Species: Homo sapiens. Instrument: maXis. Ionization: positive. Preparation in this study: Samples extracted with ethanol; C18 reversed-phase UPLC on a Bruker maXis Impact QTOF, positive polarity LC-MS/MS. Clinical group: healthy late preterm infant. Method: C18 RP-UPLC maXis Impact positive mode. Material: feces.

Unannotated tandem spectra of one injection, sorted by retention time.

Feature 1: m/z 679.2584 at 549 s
strong (>30%): 337.108 365.140
medium (5-30%): 338.111 366.143 677.464
weak (<5%): 367.146

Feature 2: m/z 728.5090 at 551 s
strong (>30%): 728.507
medium (5-30%): 184.075
weak (<5%): 117.091 157.106 157.127 175.137 186.126 233.174 291.219 313.198 331.215 337.108 389.256 390.257 447.299 448.301 503.322 505.344 506.340 563.380 621.428 679.464 724.977 725.477 725.992

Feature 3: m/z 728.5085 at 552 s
strong (>30%): 728.507
medium (5-30%): 184.074
weak (<5%): 117.092 157.105 157.126 175.135 186.125 215.149 233.177 235.160 313.202 331.214 337.107 371.245 389.255 390.255 447.299 448.300 505.337 506.341 563.381 564.379 621.419 622.430 679.464 724.969 725.478 725.973

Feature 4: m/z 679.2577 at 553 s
strong (>30%): 337.108 365.139
medium (5-30%): 338.110 366.143
weak (<5%): 367.141 677.467

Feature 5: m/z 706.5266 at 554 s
strong (>30%): 108.088 117.093 175.135 365.139
medium (5-30%): 87.045 99.082 101.061 115.077 137.109 157.125 159.139 176.137 184.077 233.179 337.111 366.144 367.271 702.969 703.462 704.474
weak (<5%): 215.166 338.109 349.272 483.365 702.859 703.970 704.539

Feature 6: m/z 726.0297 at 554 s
strong (>30%): 117.093 175.134 186.129 233.177 313.204 331.212 337.107 389.252 447.298 505.337 563.381 621.426 679.466 723.397 724.472
medium (5-30%): 99.082 115.078 157.107 157.122 244.165 371.251 390.259 429.284 445.286 448.301 506.340 564.378 622.426

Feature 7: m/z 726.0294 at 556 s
strong (>30%): 117.093 157.104 175.135 186.127 233.178 313.200 337.108 389.258 447.298 505.342 563.383 564.385 621.426 622.422 679.463 724.476
medium (5-30%): 99.082 115.072 184.074 215.147 291.220 331.220 338.111 390.257 445.280 503.326 506.352 561.374

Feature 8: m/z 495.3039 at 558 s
strong (>30%): 495.303
weak (<5%): 211.033 381.798

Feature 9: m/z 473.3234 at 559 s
strong (>30%): 305.132 361.196
medium (5-30%): 249.069 306.135 337.112 362.197 417.263 418.262 471.330
weak (<5%): 363.208

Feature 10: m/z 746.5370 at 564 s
strong (>30%): 117.093 157.124 175.135 184.076 233.175 389.252 447.299 505.337 563.382 621.421 679.467
medium (5-30%): 81.034 99.083 115.076 157.105 177.119 186.128 291.220 313.201 331.210 390.262 445.278 448.300 506.342 564.386 622.426 680.474 737.506

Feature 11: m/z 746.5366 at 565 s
strong (>30%): 115.077 117.092 157.106 157.123 175.135 184.075 186.126 233.177 331.211 389.254 447.297 505.341 563.380 621.425 679.468 737.505
medium (5-30%): 99.081 291.218 313.200 371.241 390.260 445.284 448.302 503.326 506.343 564.385 622.430 680.467

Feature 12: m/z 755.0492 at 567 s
strong (>30%): 117.093 175.135 184.075 186.127 215.147 233.177 331.214 389.254 447.297 505.343 563.382 621.424 679.470 737.504
medium (5-30%): 97.068 99.082 115.078 157.108 313.199 337.107 390.258 448.300 506.342 561.368 564.381 622.429 680.465 738.510

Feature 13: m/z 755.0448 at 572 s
strong (>30%): 184.075
medium (5-30%): 115.078 175.133 331.208 337.111 387.242 389.257 390.255 445.279 447.303 448.301 503.326 505.343 563.391 619.407 621.418 679.464 751.526

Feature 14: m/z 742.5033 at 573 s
strong (>30%): 742.502
medium (5-30%): 87.046 117.093 184.075 200.121 445.280 505.344 719.507
weak (<5%): 115.075 261.179 337.113 341.199 365.136 387.232 417.248 503.308 621.417 737.499 739.570 740.563

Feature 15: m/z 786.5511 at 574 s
strong (>30%): 786.549
medium (5-30%): 184.074
weak (<5%): 99.083 115.076 117.093 157.126 175.134 186.127 233.179 313.193 337.107 389.253 390.261 445.241 447.298 505.341 563.388 621.426 679.468 737.498 783.600 784.547

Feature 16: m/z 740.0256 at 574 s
strong (>30%): 87.046 184.077 337.107 737.511
medium (5-30%): 175.134 185.078 365.137 679.463 719.520

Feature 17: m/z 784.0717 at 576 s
strong (>30%): 117.092 157.121 175.134 186.125 233.176 389.252 447.300 505.338 563.382 621.421 679.465 737.512
medium (5-30%): 87.047 99.081 115.077 177.120 184.074 215.145 244.169 255.158 313.202 337.110 365.142 371.242 390.256 506.338 680.475 738.507

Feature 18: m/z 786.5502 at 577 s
strong (>30%): 786.548
weak (<5%): 99.082 115.078 117.092 157.102 157.123 175.135 184.074 186.126 215.145 233.172 244.167 313.201 331.210 389.255 447.295 448.303 503.323 505.342 506.346 561.359 563.381 621.424 622.426 679.463 680.465 737.513 738.510

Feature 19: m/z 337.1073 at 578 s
strong (>30%): 337.108
medium (5-30%): 335.185
weak (<5%): 111.083

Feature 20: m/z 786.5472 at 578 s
strong (>30%): 786.549
weak (<5%): 99.082 117.093 157.105 157.123 175.135 184.073 186.127 215.147 233.179 244.169 313.196 337.112 389.254 390.254 447.297 448.302 505.340 506.339 561.368 563.379 564.384 621.424 622.432 679.468 680.471 737.508 738.521

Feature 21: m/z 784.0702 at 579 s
strong (>30%): 115.077 117.092 157.107 157.122 175.134 186.125 233.177 313.204 389.253 447.298 505.337 563.384 621.425 679.467 737.508
medium (5-30%): 87.045 99.082 215.151 273.184 291.222 371.241 390.257 448.303 561.372 564.386 622.429 677.447 738.512

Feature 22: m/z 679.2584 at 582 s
strong (>30%): 337.106 365.139
medium (5-30%): 338.109 366.142
weak (<5%): 367.146

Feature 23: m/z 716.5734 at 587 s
strong (>30%): 264.271 518.498
medium (5-30%): 252.271 265.272 282.281 337.107 506.498 519.502 520.514 536.509 537.510 698.571 699.564
weak (<5%): 247.242 266.286 272.263 283.285 381.033 507.500

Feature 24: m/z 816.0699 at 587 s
strong (>30%): 816.071
medium (5-30%): 505.340 814.560
weak (<5%): 87.049 115.078 117.091 157.104 175.132 186.127 215.146 233.176 244.167 331.204 337.107 338.111 389.254 390.251 447.297 448.303 563.382 621.422 622.428 679.464 680.472 737.513 738.513 795.552 814.486

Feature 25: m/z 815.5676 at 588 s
strong (>30%): 815.569
medium (5-30%): 447.296 563.383
weak (<5%): 99.082 117.092 157.105 157.123 175.134 186.125 215.149 233.176 244.169 313.200 331.213 337.104 389.259 448.293 503.320 505.339 506.343 561.371 564.381 621.421 679.464 680.473 737.509 738.502 795.548

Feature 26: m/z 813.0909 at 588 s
strong (>30%): 117.092 157.105 157.122 175.135 184.077 186.124 233.176 331.210 337.109 389.252 447.295 505.336 563.382 564.388 621.426 679.466 737.512 795.553
medium (5-30%): 99.082 115.073 215.147 244.167 273.194 313.200 390.259 622.431 680.470 796.550

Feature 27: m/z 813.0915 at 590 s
strong (>30%): 117.093 157.105 175.133 186.126 233.176 389.256 447.298 505.339 563.383 621.423 679.465 737.507 795.553
medium (5-30%): 99.082 115.078 215.145 313.203 331.211 337.110 371.243 448.299 503.320 506.342 564.384 622.431 680.468 738.513 796.560

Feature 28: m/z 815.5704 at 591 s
strong (>30%): 815.569
medium (5-30%): 447.296
weak (<5%): 99.082 117.093 157.105 157.124 175.135 186.124 233.175 244.169 313.200 331.213 371.238 389.252 390.262 445.289 505.339 506.342 563.379 564.382 621.423 622.423 679.466 680.470 737.509 738.514 795.549 796.558

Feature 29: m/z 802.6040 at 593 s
strong (>30%): 115.077 117.092 157.106 157.123 175.135 186.124 233.175 389.253 447.298 505.342 563.381 621.420 679.467 737.505 795.548 800.546 801.051
medium (5-30%): 99.082 313.202 331.209 387.240 445.281 448.305 503.324 506.343 561.361 564.386 619.410

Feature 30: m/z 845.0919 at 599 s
strong (>30%): 845.093
medium (5-30%): 337.105 505.336 621.419 843.587
weak (<5%): 99.082 117.090 157.104 157.125 175.135 186.122 215.148 233.174 291.221 331.213 338.113 371.237 389.253 447.297 563.383 679.462 680.475 737.509 738.504 795.549 842.103

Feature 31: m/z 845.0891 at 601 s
strong (>30%): 845.091
medium (5-30%): 563.380 843.582
weak (<5%): 115.078 117.092 157.106 157.124 175.134 186.126 215.146 233.174 313.198 331.217 337.110 371.244 389.253 447.299 448.296 503.332 505.339 564.384 621.419 679.464 680.469 737.510 738.510 795.551 796.551

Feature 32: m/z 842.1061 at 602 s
strong (>30%): 99.083 115.078 117.092 157.120 175.134 186.124 233.175 313.202 337.111 389.253 447.294 448.293 505.336 563.380 621.424 679.459 737.502 795.544
medium (5-30%): 81.032 87.046 244.165 273.186 331.211 390.257 506.341 564.382 622.429 738.512

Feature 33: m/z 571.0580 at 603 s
strong (>30%): 571.058
medium (5-30%): 174.073 209.032 337.106
weak (<5%): 175.073 249.067 261.133 290.147 307.098 367.142 425.190 505.340 506.335 563.380 568.512

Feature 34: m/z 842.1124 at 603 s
strong (>30%): 99.082 117.093 157.106 157.121 175.134 186.125 233.178 273.190 389.252 447.294 505.337 563.381 564.381 621.417 622.417 679.467 680.474 737.508 795.547
medium (5-30%): 215.147 291.216 302.213 331.212 337.104 387.237 561.358 619.410 796.545

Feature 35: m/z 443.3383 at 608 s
strong (>30%): 443.336
medium (5-30%): 259.041 315.094 389.175 441.322

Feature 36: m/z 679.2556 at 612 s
strong (>30%): 337.106 365.138
medium (5-30%): 338.108 366.142
weak (<5%): 367.147

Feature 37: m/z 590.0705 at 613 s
strong (>30%): 590.072
medium (5-30%): 174.073 389.251
weak (<5%): 99.083 203.095 247.048 249.062 365.134 409.770 447.296 448.296 467.324 505.344 587.555 588.395

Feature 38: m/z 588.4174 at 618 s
strong (>30%): 115.076 117.092 174.075 203.093 232.115 233.175 261.138 389.251 447.300 467.311 505.331 558.014 563.384
medium (5-30%): 157.104 207.017 233.111 249.070 307.101 331.216 351.216 365.147 371.235 438.797 467.809 564.396 586.046

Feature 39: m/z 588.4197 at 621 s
strong (>30%): 174.073 204.095 261.140 365.141 389.263 447.296 448.297 558.020 586.048

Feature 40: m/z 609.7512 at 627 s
strong (>30%): 609.751
medium (5-30%): 447.298 505.339
weak (<5%): 115.076 117.092 155.076 174.072 175.133 203.094 232.114 233.177 249.068 261.133 313.206 331.216 342.226 365.151 371.241 380.252 389.254 390.261 409.271 438.295 467.308 496.335 525.352 539.273 563.380

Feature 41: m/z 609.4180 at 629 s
strong (>30%): 609.417
medium (5-30%): 447.294
weak (<5%): 99.083 117.093 155.080 174.073 175.073 203.092 204.089 232.115 247.048 249.058 261.137 313.203 331.214 365.148 389.255 409.268 423.194 438.286 438.792 448.297 467.306 496.333 505.337 539.271 563.381 597.318

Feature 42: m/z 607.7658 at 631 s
strong (>30%): 117.092 155.078 174.073 175.136 186.124 203.092 232.119 249.065 313.201 380.251 389.253 409.269 438.296 438.790 447.296 467.312 467.812 496.328 505.336 563.383
medium (5-30%): 115.074 204.094 209.032 261.140 331.213 351.230 497.339 564.372

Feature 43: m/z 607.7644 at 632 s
strong (>30%): 117.091 155.080 174.073 175.135 203.095 232.115 233.177 261.137 331.209 351.734 371.243 380.248 389.250 438.286 438.802 447.300 467.307 483.233 487.329 496.334 505.341 525.361 563.376 597.318
medium (5-30%): 233.114 322.205 467.816 525.849

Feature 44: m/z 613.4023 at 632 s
strong (>30%): 609.753 610.088 610.419
medium (5-30%): 99.082 174.072 175.072 203.094 249.066 307.105 365.147 447.289 505.341 563.376 610.344 610.755 611.087
weak (<5%): 161.012 209.028 247.048 305.091 309.103 389.255 482.233 539.277 564.381 597.323 609.426

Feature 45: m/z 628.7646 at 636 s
strong (>30%): 628.765
medium (5-30%): 117.093 174.076 186.125 387.233 409.270 447.295 448.301 505.344 563.379 621.415

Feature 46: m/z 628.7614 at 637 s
strong (>30%): 628.765
medium (5-30%): 203.092 445.282 447.292 505.337 563.375 621.426
weak (<5%): 174.073 232.111 331.210 380.247 387.234 389.257 408.259 409.268 438.798 467.318 539.278 564.391

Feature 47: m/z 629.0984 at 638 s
strong (>30%): 629.098
medium (5-30%): 447.294
weak (<5%): 117.090 174.076 175.070 175.130 203.094 211.028 232.111 249.063 255.154 313.200 351.225 371.237 380.248 387.234 389.251 409.265 438.287 438.798 445.279 467.314 496.334 505.335 539.278 563.375 597.310 621.430

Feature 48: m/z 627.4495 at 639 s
strong (>30%): 624.036
medium (5-30%): 117.091 174.077 175.135 204.090 232.112 313.198 380.246 389.253 409.267 447.292 467.315 505.334 542.017 563.376 621.427 625.038
weak (<5%): 99.080 155.078 186.125 233.174 390.256 438.292 448.303 479.983 496.336 506.336 622.433

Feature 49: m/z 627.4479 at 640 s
strong (>30%): 624.037
medium (5-30%): 117.092 157.123 174.070 175.134 186.125 203.094 232.113 233.113 261.136 331.210 351.229 380.249 389.254 409.271 429.283 438.288 438.796 447.294 448.295 467.311 505.333 506.338 542.018 563.377 621.428 622.426 625.039

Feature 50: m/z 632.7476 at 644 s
strong (>30%): 629.097 629.433 629.767
medium (5-30%): 174.071 247.049 249.065 365.150 447.295 505.334 539.268 628.771 630.102 630.432
weak (<5%): 175.070 203.091 204.095 209.030 232.109 266.286 307.109 309.102 389.252 423.189 481.227 563.379 597.318 621.423 630.765

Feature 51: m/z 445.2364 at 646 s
strong (>30%): 443.337
medium (5-30%): 179.070 315.099 333.111 389.173 445.238
weak (<5%): 259.038 343.170
